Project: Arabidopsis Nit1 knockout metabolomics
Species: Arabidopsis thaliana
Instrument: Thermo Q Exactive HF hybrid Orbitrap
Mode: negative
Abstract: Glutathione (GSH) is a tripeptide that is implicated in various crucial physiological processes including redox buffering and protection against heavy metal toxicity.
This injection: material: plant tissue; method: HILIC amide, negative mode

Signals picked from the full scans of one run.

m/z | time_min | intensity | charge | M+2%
222.874 | 11.19 | 4.4e5 | - | -
101.023 | 11.20 | 9.8e5 | - | -
133.013 | 11.20 | 5.6e5 | - | -
122.893 | 11.34 | 2.5e5 | - | -
112.984 | 11.36 | 5.7e5 | 1 | -
112.984 | 11.41 | 5.9e5 | - | -
132.867 | 11.43 | 2.7e5 | - | -
101.023 | 11.44 | 1.0e6 | 1 | -
103.919 | 11.44 | 2.5e5 | - | -
96.968 | 11.45 | 6.2e5 | - | -
146.938 | 11.45 | 4.4e5 | - | -
215.880 | 11.45 | 2.7e5 | - | -
132.867 | 11.45 | 3.0e5 | - | -
101.023 | 11.46 | 7.4e5 | 1 | -
103.919 | 11.47 | 2.8e5 | - | -
91.002 | 11.52 | 1.9e6 | - | -
91.002 | 11.57 | 1.8e6 | - | -
103.919 | 11.57 | 2.7e5 | - | -
146.938 | 11.58 | 4.6e5 | - | -
133.013 | 11.61 | 4.4e5 | - | -
103.919 | 11.65 | 2.8e5 | - | -
190.928 | 11.65 | 5.6e5 | - | -
206.972 | 11.68 | 4.9e5 | - | -
91.002 | 11.69 | 1.9e6 | - | -
96.968 | 11.69 | 5.6e5 | - | -
146.938 | 11.69 | 4.6e5 | - | -
178.977 | 11.70 | 6.4e5 | - | -
132.867 | 11.70 | 2.8e5 | - | -
152.978 | 11.70 | 2.6e5 | - | -
180.973 | 11.70 | 1.0e6 | - | -
112.984 | 11.70 | 5.3e5 | - | -
154.973 | 11.71 | 3.2e5 | - | -
133.013 | 11.72 | 5.0e5 | - | -
212.884 | 11.74 | 7.3e5 | - | -
195.905 | 11.74 | 2.8e6 | - | -
239.904 | 11.74 | 1.3e6 | - | -
103.919 | 11.74 | 3.0e5 | - | -
132.867 | 11.74 | 2.8e5 | - | -
168.886 | 11.78 | 1.6e6 | - | -
170.883 | 11.78 | 4.7e5 | - | -
186.897 | 11.78 | 3.5e5 | - | -
122.893 | 11.78 | 3.3e5 | - | -
101.023 | 11.79 | 9.1e5 | - | -
91.002 | 11.80 | 1.9e6 | - | -
96.968 | 11.80 | 4.8e5 | - | -
112.984 | 11.83 | 5.4e5 | - | -
96.968 | 11.83 | 4.6e5 | - | -
91.002 | 11.84 | 1.9e6 | - | -
242.900 | 11.84 | 3.7e5 | - | -
103.919 | 11.86 | 2.7e5 | - | -
133.013 | 11.89 | 5.3e5 | - | -
96.968 | 11.89 | 4.8e5 | - | -
213.916 | 11.89 | 2.9e5 | - | -
216.877 | 11.90 | 3.5e6 | - | -
132.867 | 11.93 | 2.8e5 | - | -
96.968 | 11.98 | 4.4e5 | - | -
191.855 | 12.00 | 2.9e5 | - | -
122.893 | 12.01 | 3.3e5 | - | -
132.867 | 12.02 | 3.0e5 | - | -
112.984 | 12.03 | 5.5e5 | - | -
96.968 | 12.04 | 4.4e5 | - | -
112.984 | 12.08 | 5.8e5 | - | -
132.867 | 12.09 | 3.2e5 | - | -
103.919 | 12.11 | 3.0e5 | - | -
101.023 | 12.16 | 8.7e5 | - | -
96.968 | 12.17 | 4.1e5 | - | -
91.002 | 12.18 | 2.0e6 | - | -
103.919 | 12.18 | 2.6e5 | - | -
96.968 | 12.22 | 4.0e5 | - | -
132.867 | 12.25 | 2.6e5 | - | -
103.919 | 12.25 | 2.4e5 | - | -
132.867 | 12.29 | 2.6e5 | - | -
91.002 | 12.32 | 2.0e6 | - | -
132.867 | 12.34 | 2.5e5 | - | -
96.968 | 12.37 | 3.7e5 | - | -
101.023 | 12.39 | 8.3e5 | - | -
132.867 | 12.40 | 2.9e5 | - | -
101.023 | 12.42 | 7.8e5 | - | -
112.985 | 12.43 | 5.2e5 | - | -
96.968 | 12.50 | 3.4e5 | - | -
132.867 | 12.50 | 2.8e5 | - | -
101.023 | 12.52 | 7.8e5 | - | -
96.968 | 12.57 | 3.4e5 | - | -
132.867 | 12.65 | 2.5e5 | - | -
96.968 | 12.70 | 2.9e5 | - | -
112.984 | 12.74 | 5.8e5 | - | -
209.949 | 12.75 | 1.1e6 | - | -
133.013 | 12.75 | 7.1e5 | - | -
96.968 | 12.75 | 4.5e5 | - | -
175.024 | 12.75 | 2.7e5 | - | -
158.978 | 12.75 | 2.7e5 | - | -
96.959 | 12.75 | 2.4e5 | - | -
101.023 | 12.78 | 7.6e5 | - | -
96.968 | 12.91 | 2.5e5 | - | -
91.002 | 12.98 | 1.9e6 | - | -
96.968 | 13.00 | 2.5e5 | - | -
162.939 | 13.03 | 4.4e5 | - | -
101.023 | 13.04 | 7.0e5 | - | -
91.002 | 13.11 | 2.0e6 | - | -
162.939 | 13.12 | 4.7e5 | - | -
91.002 | 13.14 | 1.9e6 | - | -
133.013 | 13.15 | 6.6e5 | - | -
245.895 | 13.17 | 7.8e5 | - | -
96.968 | 13.20 | 2.4e5 | - | -
162.939 | 13.22 | 5.3e5 | - | -
243.899 | 13.25 | 2.0e6 | - | -
91.002 | 13.31 | 1.9e6 | - | -
101.023 | 13.31 | 6.2e5 | - | -
162.939 | 13.34 | 5.7e5 | - | -
162.939 | 13.40 | 5.9e5 | - | -
112.985 | 13.40 | 4.4e5 | - | -
91.002 | 13.43 | 1.9e6 | - | -
112.985 | 13.43 | 3.9e5 | - | -
162.939 | 13.47 | 6.1e5 | - | -
133.013 | 13.47 | 5.6e5 | - | -
231.943 | 13.57 | 1.4e6 | - | -
316.921 | 13.57 | 7.1e5 | - | -
162.939 | 13.57 | 6.6e5 | - | -
401.899 | 13.57 | 4.5e5 | - | -
332.895 | 13.57 | 2.7e5 | - | -
417.873 | 13.61 | 3.1e5 | - | -
101.023 | 13.61 | 5.6e5 | - | -
162.939 | 13.62 | 6.9e5 | - | -
100.932 | 13.63 | 2.5e5 | - | -
133.013 | 13.65 | 5.7e5 | - | -
101.023 | 13.65 | 5.7e5 | - | -
91.002 | 13.67 | 1.9e6 | - | -
100.932 | 13.67 | 2.5e5 | - | -
100.932 | 13.71 | 2.6e5 | - | -
119.946 | 13.74 | 2.4e5 | - | -
101.023 | 13.77 | 4.7e5 | - | -
162.939 | 13.79 | 6.6e5 | - | -
100.932 | 13.80 | 2.8e5 | - | -
91.002 | 13.82 | 1.9e6 | - | -
119.946 | 13.89 | 2.5e5 | - | -
101.023 | 13.92 | 5.5e5 | - | -
91.002 | 13.94 | 1.9e6 | 1 | -
119.946 | 13.96 | 2.5e5 | - | -
116.927 | 13.97 | 2.5e5 | - | -
116.927 | 14.03 | 2.7e5 | - | -
100.932 | 14.04 | 3.9e5 | - | -
91.002 | 14.05 | 1.9e6 | - | -
112.985 | 14.05 | 3.5e5 | - | -
101.023 | 14.12 | 4.8e5 | - | -
133.013 | 14.14 | 3.7e5 | - | -
119.946 | 14.14 | 3.0e5 | - | -
116.927 | 14.19 | 3.1e5 | - | -
162.939 | 14.19 | 9.0e5 | - | -
133.013 | 14.26 | 3.6e5 | - | -
162.939 | 14.27 | 9.5e5 | - | -
100.932 | 14.29 | 7.7e5 | - | -
91.002 | 14.30 | 1.9e6 | - | -
134.894 | 14.31 | 3.2e5 | - | -
162.939 | 14.32 | 9.0e5 | - | -
134.894 | 14.35 | 4.0e5 | - | -
119.946 | 14.40 | 5.5e5 | - | -
101.023 | 14.42 | 4.5e5 | - | -
116.927 | 14.44 | 4.4e5 | - | -
133.013 | 14.46 | 4.6e5 | - | -
101.023 | 14.46 | 4.3e5 | - | -
134.894 | 14.46 | 3.5e5 | - | -
116.927 | 14.46 | 4.4e5 | - | -
133.013 | 14.47 | 3.8e5 | - | -
91.002 | 14.47 | 1.7e6 | - | -
134.894 | 14.48 | 2.7e5 | - | -
100.932 | 14.49 | 1.3e6 | - | -
119.946 | 14.49 | 5.7e5 | - | -
101.023 | 14.49 | 4.1e5 | - | -
162.939 | 14.53 | 8.0e5 | - | -
119.946 | 14.53 | 6.8e5 | - | -
116.927 | 14.53 | 4.5e5 | - | -
144.922 | 14.53 | 4.2e5 | - | -
119.946 | 14.57 | 7.1e5 | - | -
144.922 | 14.57 | 4.4e5 | - | -
101.023 | 14.57 | 4.2e5 | - | -
116.927 | 14.58 | 4.4e5 | - | -
101.023 | 14.58 | 3.8e5 | - | -
121.943 | 14.58 | 2.4e5 | - | -
91.002 | 14.60 | 1.8e6 | - | -
101.023 | 14.61 | 4.3e5 | - | -
134.894 | 14.63 | 2.4e5 | - | -
116.927 | 14.64 | 4.4e5 | - | -
162.939 | 14.65 | 7.7e5 | - | -
119.946 | 14.65 | 7.7e5 | - | -
134.894 | 14.65 | 3.5e5 | - | -
116.927 | 14.66 | 4.2e5 | - | -
101.023 | 14.66 | 4.1e5 | - | -
121.943 | 14.66 | 2.6e5 | - | -
91.002 | 14.68 | 1.8e6 | - | -
133.013 | 14.69 | 4.7e5 | - | -
121.943 | 14.70 | 2.6e5 | - | -
115.920 | 14.71 | 5.4e5 | - | -
116.927 | 14.72 | 4.0e5 | - | -
91.002 | 14.73 | 1.8e6 | - | -
116.927 | 14.73 | 4.1e5 | - | -
119.946 | 14.74 | 8.3e5 | - | -
133.013 | 14.74 | 4.9e5 | - | -
121.943 | 14.74 | 2.8e5 | - | -
119.946 | 14.81 | 8.9e5 | - | -
101.023 | 14.81 | 4.3e5 | - | -
116.927 | 14.81 | 4.1e5 | - | -
162.939 | 14.82 | 6.8e5 | - | -
133.013 | 14.86 | 5.3e5 | - | -
116.927 | 14.86 | 4.1e5 | - | -
100.932 | 14.87 | 1.7e6 | - | -
116.927 | 14.91 | 4.0e5 | - | -
119.946 | 14.95 | 1.0e6 | - | -
